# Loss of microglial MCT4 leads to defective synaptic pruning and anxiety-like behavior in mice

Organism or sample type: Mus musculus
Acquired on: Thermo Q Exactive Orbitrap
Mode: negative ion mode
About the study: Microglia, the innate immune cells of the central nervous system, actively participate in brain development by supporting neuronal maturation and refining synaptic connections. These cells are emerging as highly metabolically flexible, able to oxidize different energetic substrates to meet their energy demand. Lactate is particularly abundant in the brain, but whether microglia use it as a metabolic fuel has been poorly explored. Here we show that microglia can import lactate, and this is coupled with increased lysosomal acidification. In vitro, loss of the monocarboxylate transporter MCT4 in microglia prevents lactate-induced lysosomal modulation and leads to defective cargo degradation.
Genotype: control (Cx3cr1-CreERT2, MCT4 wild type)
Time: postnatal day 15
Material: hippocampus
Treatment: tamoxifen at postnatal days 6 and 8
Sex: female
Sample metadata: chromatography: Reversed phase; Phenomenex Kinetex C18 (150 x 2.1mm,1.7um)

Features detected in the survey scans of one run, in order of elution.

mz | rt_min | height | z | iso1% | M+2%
226.948 | 1.15 | 5.6e3 | - | - | -
82.016 | 1.15 | 4.2e3 | - | - | -
158.938 | 1.15 | 1.5e4 | - | - | -
238.039 | 1.15 | 5.5e3 | - | - | -
154.904 | 1.15 | 4.6e3 | - | - | -
200.911 | 1.15 | 4.3e3 | - | - | -
140.034 | 1.15 | 4.1e3 | - | - | -
195.905 | 1.16 | 2.4e4 | - | - | -
252.969 | 1.16 | 1.4e4 | - | - | -
170.056 | 1.16 | 5.1e3 | - | - | -
187.097 | 1.16 | 5.1e3 | - | - | -
144.110 | 1.16 | 4.7e3 | - | - | -
199.133 | 1.16 | 3.6e3 | - | - | -
166.983 | 1.17 | 9.6e3 | - | - | -
202.977 | 1.17 | 4.9e3 | - | - | -
184.949 | 1.17 | 4.4e3 | - | - | -
275.929 | 1.17 | 3.9e3 | - | - | -
216.991 | 1.17 | 3.7e3 | - | - | -
227.041 | 1.17 | 3.5e3 | - | - | -
94.003 | 1.18 | 7.3e3 | - | - | -
118.941 | 1.18 | 5.3e3 | - | - | -
288.947 | 1.18 | 4.4e3 | - | - | -
294.029 | 1.18 | 4.4e3 | - | - | -
85.003 | 1.19 | 5.5e4 | - | - | -
121.039 | 1.19 | 3.8e4 | - | - | -
160.891 | 1.19 | 2.7e4 | - | - | -
148.050 | 1.19 | 2.0e4 | - | - | -
110.023 | 1.19 | 9.8e3 | - | - | -
157.061 | 1.19 | 8.9e3 | - | - | -
131.035 | 1.19 | 6.2e3 | - | - | -
266.034 | 1.19 | 5.7e3 | - | - | -
193.072 | 1.19 | 4.1e3 | - | - | -
167.019 | 1.19 | 3.9e3 | - | - | -
173.056 | 1.19 | 3.2e3 | - | - | -
102.018 | 1.20 | 1.9e4 | - | - | -
90.018 | 1.20 | 1.3e4 | - | - | -
141.029 | 1.20 | 9.3e3 | - | - | -
162.066 | 1.20 | 6.1e3 | - | - | -
156.004 | 1.20 | 5.5e3 | - | - | -
93.027 | 1.20 | 5.0e3 | - | - | -
158.958 | 1.20 | 4.1e3 | - | - | -
136.990 | 1.20 | 3.6e3 | - | - | -
128.045 | 1.21 | 5.1e3 | - | - | -
101.034 | 1.22 | 2.2e4 | - | - | -
99.018 | 1.22 | 9.1e4 | - | - | -
165.074 | 1.22 | 5.8e4 | - | - | -
96.008 | 1.22 | 2.2e4 | - | - | -
98.034 | 1.22 | 2.0e4 | - | - | -
147.044 | 1.22 | 1.8e4 | - | - | -
232.058 | 1.22 | 1.3e4 | - | - | -
112.039 | 1.22 | 1.2e4 | - | - | -
126.029 | 1.22 | 1.0e4 | - | - | -
204.063 | 1.22 | 7.2e3 | - | - | -
117.029 | 1.22 | 6.0e3 | - | - | -
214.896 | 1.22 | 6.0e3 | - | - | -
194.923 | 1.22 | 4.0e3 | - | - | -
113.034 | 1.23 | 6.5e4 | - | - | -
222.914 | 1.23 | 5.0e3 | - | - | -
238.869 | 1.25 | 4.7e3 | - | - | -
92.032 | 1.25 | 4.0e3 | - | - | -
116.078 | 1.25 | 3.6e3 | - | - | -
114.029 | 1.25 | 3.3e3 | - | - | -
125.059 | 1.26 | 4.1e3 | - | - | -
162.917 | 1.26 | 3.1e3 | - | - | -
215.009 | 1.27 | 5.2e3 | - | - | -
114.037 | 1.27 | 2.9e3 | - | - | -
143.914 | 1.28 | 3.9e3 | - | - | -
96.983 | 1.28 | 7.6e3 | - | - | -
80.000 | 1.29 | 5.4e3 | - | - | -
154.974 | 1.29 | 4.6e3 | - | - | -
131.081 | 1.29 | 3.3e3 | - | - | -
212.937 | 1.30 | 3.6e3 | - | - | -
233.867 | 1.32 | 4.5e3 | - | - | -
275.881 | 1.32 | 3.7e3 | - | - | -
234.871 | 1.32 | 3.3e3 | - | - | -
171.019 | 1.33 | 3.0e3 | - | - | -
127.013 | 1.34 | 7.3e3 | - | - | -
202.002 | 1.34 | 4.9e3 | - | - | -
237.871 | 1.34 | 3.9e3 | - | - | -
167.019 | 1.34 | 3.4e3 | - | - | -
73.015 | 1.34 | 1.1e4 | - | - | -
99.027 | 1.34 | 5.5e3 | - | - | -
162.917 | 1.34 | 4.2e3 | - | - | -
170.056 | 1.34 | 3.8e3 | - | - | -
182.988 | 1.34 | 3.5e3 | - | - | -
227.041 | 1.35 | 3.7e3 | - | - | -
287.088 | 1.36 | 4.2e3 | - | - | -
238.912 | 1.36 | 4.0e3 | - | - | -
148.918 | 1.36 | 3.7e3 | - | - | -
178.984 | 1.36 | 3.7e3 | - | - | -
99.990 | 1.38 | 5.1e3 | - | - | -
94.982 | 1.38 | 4.8e3 | - | - | -
137.935 | 1.38 | 4.7e3 | - | - | -
156.954 | 1.38 | 4.4e3 | - | - | -
172.885 | 1.39 | 1.4e4 | - | - | -
241.082 | 1.39 | 8.3e3 | - | - | -
105.018 | 1.39 | 6.5e3 | - | - | -
151.050 | 1.39 | 6.4e3 | - | - | -
148.961 | 1.39 | 5.2e3 | - | - | -
177.040 | 1.39 | 4.3e3 | - | - | -
98.954 | 1.39 | 4.2e3 | - | - | -
188.979 | 1.39 | 3.8e3 | - | - | -
171.923 | 1.39 | 3.7e3 | - | - | -
316.890 | 1.39 | 3.3e3 | - | - | -
98.972 | 1.39 | 3.3e3 | - | - | -
210.958 | 1.40 | 2.6e4 | - | - | -
84.020 | 1.40 | 5.3e3 | - | - | -
146.995 | 1.40 | 4.0e3 | - | - | -
232.869 | 1.40 | 4.0e3 | - | - | -
162.066 | 1.40 | 4.0e3 | - | - | -
194.981 | 1.40 | 1.3e4 | - | - | -
183.909 | 1.40 | 5.7e3 | - | - | -
256.910 | 1.40 | 5.2e3 | - | - | -
156.907 | 1.40 | 3.7e3 | - | - | -
151.039 | 1.40 | 3.4e3 | - | - | -
194.960 | 1.41 | 7.4e3 | - | - | -
244.982 | 1.41 | 5.0e3 | - | - | -
216.853 | 1.42 | 7.0e3 | - | - | -
168.947 | 1.43 | 4.7e4 | - | - | -
222.976 | 1.43 | 3.2e4 | - | - | -
169.907 | 1.43 | 2.9e4 | - | - | -
180.965 | 1.43 | 1.6e4 | - | - | -
134.959 | 1.43 | 1.2e4 | - | - | -
212.916 | 1.43 | 1.0e4 | - | - | -
109.940 | 1.43 | 1.0e4 | - | - | -
209.961 | 1.43 | 5.2e3 | - | - | -
216.991 | 1.43 | 3.9e3 | - | - | -
153.029 | 1.43 | 3.5e3 | - | - | -
152.970 | 1.44 | 1.6e4 | - | - | -
211.918 | 1.44 | 1.5e4 | - | - | -
74.992 | 1.44 | 1.2e4 | - | - | -
199.892 | 1.44 | 6.7e3 | - | - | -
198.953 | 1.44 | 6.5e3 | - | - | -
144.974 | 1.44 | 5.9e3 | - | - | -
158.958 | 1.44 | 4.8e3 | - | - | -
288.898 | 1.44 | 4.2e3 | - | - | -
337.936 | 1.44 | 3.5e3 | - | - | -
148.956 | 1.44 | 3.4e3 | - | - | -
122.974 | 1.44 | 3.3e3 | - | - | -
236.992 | 1.45 | 1.5e4 | - | - | -
102.987 | 1.45 | 1.2e4 | - | - | -
117.003 | 1.45 | 1.0e4 | - | - | -
93.945 | 1.45 | 8.9e3 | - | - | -
128.979 | 1.45 | 4.9e3 | - | - | -
146.995 | 1.45 | 4.8e3 | - | - | -
217.012 | 1.45 | 4.3e3 | - | - | -
83.026 | 1.45 | 4.0e3 | - | - | -
168.910 | 1.46 | 2.9e4 | - | - | -
170.905 | 1.46 | 1.2e4 | - | - | -
211.904 | 1.46 | 5.7e3 | - | - | -
176.933 | 1.46 | 5.3e3 | - | - | -
159.014 | 1.47 | 3.1e4 | 1 | 15 | -
326.110 | 1.47 | 6.6e3 | - | - | -
232.946 | 1.47 | 3.5e3 | - | - | -
208.960 | 1.47 | 2.7e4 | - | - | -
192.933 | 1.47 | 6.9e3 | - | - | -
223.976 | 1.47 | 5.7e3 | - | - | -
224.973 | 1.47 | 5.7e3 | - | - | -
111.044 | 1.47 | 3.7e3 | - | - | -
187.918 | 1.48 | 6.5e3 | - | - | -
312.095 | 1.48 | 6.0e3 | - | - | -
122.958 | 1.48 | 5.4e3 | - | - | -
145.999 | 1.48 | 5.2e3 | - | - | -
204.951 | 1.48 | 4.5e3 | - | - | -
144.110 | 1.48 | 3.7e3 | - | - | -
212.937 | 1.49 | 4.2e3 | - | - | -
136.990 | 1.49 | 3.4e3 | - | - | -
200.968 | 1.50 | 8.4e3 | - | - | -
272.938 | 1.50 | 5.6e3 | - | - | -
213.934 | 1.50 | 4.4e3 | - | - | -
116.078 | 1.50 | 3.9e3 | - | - | -
246.962 | 1.50 | 3.6e3 | - | - | -
175.951 | 1.50 | 3.6e3 | - | - | -
196.943 | 1.51 | 4.5e4 | - | - | -
144.998 | 1.51 | 4.2e4 | - | - | -
193.962 | 1.51 | 3.2e4 | - | - | -
202.025 | 1.51 | 1.5e4 | - | - | -
220.929 | 1.51 | 1.0e4 | - | - | -
234.944 | 1.51 | 8.5e3 | - | - | -
253.915 | 1.51 | 7.5e3 | - | - | -
171.923 | 1.51 | 5.3e3 | - | - | -
166.930 | 1.51 | 4.4e3 | - | - | -
116.924 | 1.51 | 4.3e3 | - | - | -
108.936 | 1.52 | 4.5e3 | - | - | -
206.949 | 1.52 | 4.4e3 | - | - | -
151.039 | 1.52 | 3.5e3 | - | - | -
218.925 | 1.52 | 3.4e3 | - | - | -
189.006 | 1.53 | 2.1e4 | - | - | -
152.914 | 1.53 | 1.1e4 | - | - | -
164.938 | 1.53 | 9.8e3 | - | - | -
274.883 | 1.53 | 5.0e3 | - | - | -
162.980 | 1.53 | 4.4e3 | - | - | -
254.997 | 1.53 | 3.5e3 | - | - | -
294.927 | 1.53 | 3.4e3 | - | - | -
210.921 | 1.53 | 2.6e4 | - | - | -
228.964 | 1.53 | 2.1e4 | - | - | -
161.979 | 1.53 | 1.2e4 | - | - | -
154.910 | 1.53 | 5.1e3 | - | - | -
229.929 | 1.54 | 1.6e4 | - | - | -
161.011 | 1.54 | 5.4e3 | - | - | -
198.900 | 1.56 | 7.9e3 | - | - | -
137.936 | 1.56 | 4.4e3 | - | - | -
144.974 | 1.56 | 3.2e3 | - | - | -
238.954 | 1.57 | 3.5e4 | - | - | -
258.922 | 1.57 | 8.0e3 | - | - | -
212.932 | 1.57 | 7.8e3 | - | - | -
325.912 | 1.57 | 5.3e3 | - | - | -
295.925 | 1.57 | 5.2e3 | - | - | -
138.018 | 1.57 | 4.5e3 | - | - | -
87.027 | 1.57 | 4.0e3 | - | - | -
178.984 | 1.57 | 3.6e3 | - | - | -
135.956 | 1.58 | 2.3e4 | - | - | -
179.946 | 1.58 | 1.3e4 | - | - | -
270.942 | 1.58 | 1.2e4 | - | - | -
262.940 | 1.58 | 1.1e4 | - | - | -
186.953 | 1.58 | 1.0e4 | - | - | -
239.899 | 1.58 | 7.1e3 | - | - | -
267.894 | 1.58 | 5.9e3 | - | - | -
318.965 | 1.58 | 5.9e3 | - | - | -
274.957 | 1.58 | 5.0e3 | - | - | -
188.979 | 1.58 | 5.0e3 | - | - | -
162.917 | 1.58 | 4.6e3 | - | - | -
260.941 | 1.58 | 4.3e3 | - | - | -
121.051 | 1.58 | 3.9e3 | - | - | -
248.924 | 1.58 | 1.1e4 | - | - | -
247.934 | 1.58 | 5.2e3 | - | - | -
288.972 | 1.58 | 3.8e3 | - | - | -
215.913 | 1.60 | 1.9e4 | - | - | -
196.905 | 1.61 | 2.1e4 | - | - | -
256.926 | 1.61 | 1.8e4 | - | - | -
132.943 | 1.61 | 1.5e4 | - | - | -
276.955 | 1.61 | 4.6e3 | - | - | -
83.026 | 1.61 | 4.1e3 | - | - | -
108.055 | 1.61 | 3.5e3 | - | - | -
336.938 | 1.63 | 4.6e3 | - | - | -
252.917 | 1.63 | 3.1e3 | - | - | -
172.993 | 1.64 | 1.1e5 | 1 | 12 | -
224.938 | 1.64 | 4.5e4 | - | - | -
130.982 | 1.64 | 3.0e4 | - | - | -
214.948 | 1.64 | 2.2e4 | - | - | -
121.940 | 1.64 | 1.7e4 | - | - | -
304.950 | 1.64 | 1.3e4 | - | - | -
91.002 | 1.64 | 1.3e4 | - | - | -
295.889 | 1.64 | 9.2e3 | - | - | -
150.953 | 1.64 | 8.9e3 | - | - | -
159.978 | 1.64 | 7.9e3 | - | - | -
164.968 | 1.64 | 7.3e3 | - | - | -
190.967 | 1.64 | 7.1e3 | - | - | -
148.938 | 1.64 | 6.9e3 | - | - | -
322.923 | 1.64 | 6.4e3 | - | - | -
106.917 | 1.64 | 5.8e3 | - | - | -
217.012 | 1.64 | 5.6e3 | - | - | -
294.891 | 1.64 | 5.6e3 | - | - | -
292.930 | 1.64 | 5.1e3 | - | - | -
280.912 | 1.64 | 5.1e3 | - | - | -
337.936 | 1.64 | 4.6e3 | - | - | -
145.999 | 1.64 | 3.8e3 | - | - | -
265.891 | 1.64 | 3.6e3 | - | - | -
282.935 | 1.64 | 3.1e3 | - | - | -
153.912 | 1.65 | 1.9e4 | - | - | -
197.903 | 1.65 | 1.7e4 | - | - | -
290.935 | 1.65 | 1.7e4 | - | - | -
323.920 | 1.65 | 1.1e4 | - | - | -
199.918 | 1.65 | 9.6e3 | - | - | -
303.961 | 1.65 | 9.4e3 | - | - | -
120.922 | 1.65 | 8.9e3 | - | - | -
281.910 | 1.65 | 8.5e3 | - | - | -
202.996 | 1.65 | 7.2e3 | - | - | -
188.980 | 1.65 | 7.1e3 | - | - | -
379.947 | 1.65 | 7.0e3 | - | - | -
308.907 | 1.65 | 6.9e3 | - | - | -
240.968 | 1.65 | 6.2e3 | - | - | -
217.013 | 1.65 | 6.2e3 | - | - | -
232.869 | 1.65 | 3.7e3 | - | - | -
257.924 | 1.65 | 5.4e4 | - | - | -
218.982 | 1.65 | 6.2e3 | - | - | -
244.907 | 1.65 | 5.7e3 | - | - | -
208.949 | 1.65 | 5.7e3 | - | - | -
246.936 | 1.65 | 4.7e3 | - | - | -
135.030 | 1.66 | 5.7e4 | - | - | -
332.945 | 1.66 | 2.2e4 | - | - | -
309.905 | 1.66 | 1.4e4 | - | - | -
136.931 | 1.66 | 8.2e3 | - | - | -
316.967 | 1.66 | 5.0e3 | - | - | -
374.992 | 1.66 | 5.0e3 | - | - | -
148.956 | 1.66 | 4.9e3 | - | - | -
240.981 | 1.66 | 4.6e3 | - | - | -
158.977 | 1.67 | 6.2e4 | - | - | -
318.929 | 1.67 | 2.0e4 | - | - | -
165.931 | 1.67 | 1.7e4 | - | - | -
100.963 | 1.67 | 1.3e4 | - | - | -
341.893 | 1.67 | 8.5e3 | - | - | -
202.977 | 1.67 | 7.3e3 | - | - | -
188.962 | 1.67 | 7.3e3 | - | - | -
352.913 | 1.67 | 5.0e3 | - | - | -
148.964 | 1.67 | 4.3e3 | - | - | -
117.945 | 1.67 | 4.1e3 | - | - | -
243.909 | 1.68 | 6.4e4 | - | - | -
128.958 | 1.68 | 5.8e4 | - | - | -
156.990 | 1.68 | 4.8e4 | - | - | -
142.974 | 1.68 | 4.3e4 | - | - | -
107.925 | 1.68 | 2.1e4 | - | - | -
180.032 | 1.68 | 1.8e4 | - | - | -
276.919 | 1.68 | 1.3e4 | - | - | -
337.900 | 1.68 | 1.2e4 | - | - | -
118.927 | 1.68 | 1.2e4 | - | - | -
364.933 | 1.68 | 1.2e4 | - | - | -
90.922 | 1.68 | 1.2e4 | - | - | -
242.911 | 1.68 | 1.2e4 | - | - | -
130.086 | 1.68 | 1.1e4 | - | - | -
360.976 | 1.68 | 1.0e4 | - | - | -
304.914 | 1.68 | 9.5e3 | - | - | -
356.907 | 1.68 | 5.7e3 | - | - | -
302.952 | 1.68 | 5.0e3 | - | - | -
164.020 | 1.69 | 4.8e4 | - | - | -
215.128 | 1.69 | 3.1e4 | - | - | -
327.878 | 1.69 | 8.3e3 | - | - | -
328.875 | 1.69 | 7.8e3 | - | - | -
342.891 | 1.69 | 7.4e3 | - | - | -
378.949 | 1.69 | 6.9e3 | - | - | -
218.998 | 1.69 | 6.5e3 | - | - | -
276.927 | 1.69 | 5.7e3 | - | - | -
313.862 | 1.69 | 5.5e3 | - | - | -
178.061 | 1.69 | 4.5e3 | - | - | -
164.070 | 1.70 | 1.6e4 | - | - | -
215.010 | 1.70 | 1.1e4 | - | - | -
170.081 | 1.70 | 9.9e3 | - | - | -
145.086 | 1.70 | 8.2e3 | - | - | -
314.860 | 1.70 | 6.0e3 | - | - | -
260.902 | 1.70 | 5.9e3 | - | - | -
139.039 | 1.70 | 3.9e3 | - | - | -
133.051 | 1.71 | 2.3e4 | - | - | -
120.055 | 1.71 | 2.1e4 | - | - | -
132.055 | 1.71 | 1.6e4 | - | - | -
172.097 | 1.71 | 8.9e3 | - | - | -
145.050 | 1.71 | 7.8e3 | - | - | -
140.985 | 1.71 | 1.1e5 | - | - | -
159.101 | 1.71 | 5.2e4 | - | - | -
157.086 | 1.71 | 5.0e4 | 1 | 10 | -
192.928 | 1.71 | 5.0e4 | - | - | -
106.927 | 1.71 | 4.6e4 | - | - | -
143.070 | 1.71 | 4.0e4 | - | - | -
91.930 | 1.71 | 3.8e4 | - | - | -
242.943 | 1.71 | 2.5e4 | - | - | -
92.927 | 1.71 | 2.3e4 | - | - | -
183.102 | 1.71 | 1.9e4 | - | - | -
108.922 | 1.71 | 1.7e4 | - | - | -
301.165 | 1.71 | 1.4e4 | - | - | -
116.932 | 1.71 | 1.2e4 | - | - | -
125.096 | 1.71 | 1.2e4 | - | - | -
199.169 | 1.71 | 1.1e4 | - | - | -
261.914 | 1.71 | 1.0e4 | - | - | -
199.097 | 1.71 | 9.2e3 | - | - | -
238.912 | 1.71 | 8.5e3 | - | - | -
121.914 | 1.71 | 7.5e3 | - | - | -
147.920 | 1.71 | 7.1e3 | - | - | -
323.884 | 1.71 | 6.9e3 | - | - | -
210.937 | 1.71 | 6.8e3 | - | - | -
302.963 | 1.71 | 6.5e3 | - | - | -
164.949 | 1.71 | 6.0e3 | - | - | -
311.896 | 1.71 | 5.5e3 | - | - | -
189.112 | 1.71 | 5.5e3 | - | - | -
130.094 | 1.71 | 5.2e3 | - | - | -
115.919 | 1.72 | 9.5e4 | - | - | -
129.054 | 1.72 | 6.7e4 | - | - | -
229.144 | 1.72 | 5.2e4 | - | - | -
160.934 | 1.72 | 4.6e4 | 1 | 13 | 18
144.922 | 1.72 | 3.4e4 | - | - | -
112.986 | 1.72 | 2.7e4 | - | - | -
149.993 | 1.72 | 2.2e4 | - | - | -
127.111 | 1.72 | 2.1e4 | - | - | -
227.128 | 1.72 | 2.1e4 | - | - | -
159.938 | 1.72 | 1.5e4 | - | - | -
257.139 | 1.72 | 1.2e4 | - | - | -
243.123 | 1.72 | 9.4e3 | - | - | -
187.097 | 1.72 | 9.0e3 | - | - | -
255.123 | 1.72 | 7.6e3 | - | - | -
211.097 | 1.72 | 7.3e3 | - | - | -
175.951 | 1.72 | 6.7e3 | - | - | -
216.991 | 1.72 | 6.0e3 | - | - | -
322.886 | 1.72 | 5.1e3 | - | - | -
173.117 | 1.73 | 4.7e4 | - | - | -
155.107 | 1.73 | 7.8e3 | - | - | -
140.034 | 1.73 | 5.4e3 | - | - | -
227.041 | 1.74 | 8.8e4 | - | - | -
236.096 | 1.74 | 6.7e4 | - | - | -
234.064 | 1.74 | 6.5e4 | - | - | -
167.019 | 1.74 | 4.5e4 | - | - | -
202.090 | 1.74 | 2.5e4 | - | - | -
244.997 | 1.74 | 2.3e4 | - | - | -
305.032 | 1.74 | 1.2e4 | - | - | -
131.070 | 1.74 | 1.2e4 | - | - | -
225.113 | 1.74 | 1.0e4 | - | - | -
228.040 | 1.74 | 1.0e4 | - | - | -
118.923 | 1.74 | 9.4e3 | - | - | -
497.167 | 1.75 | 9.3e4 | - | - | -
249.077 | 1.75 | 8.7e4 | - | - | -
241.573 | 1.75 | 7.8e4 | - | - | -
82.039 | 1.75 | 7.0e4 | - | - | -
185.117 | 1.75 | 6.7e4 | - | - | -
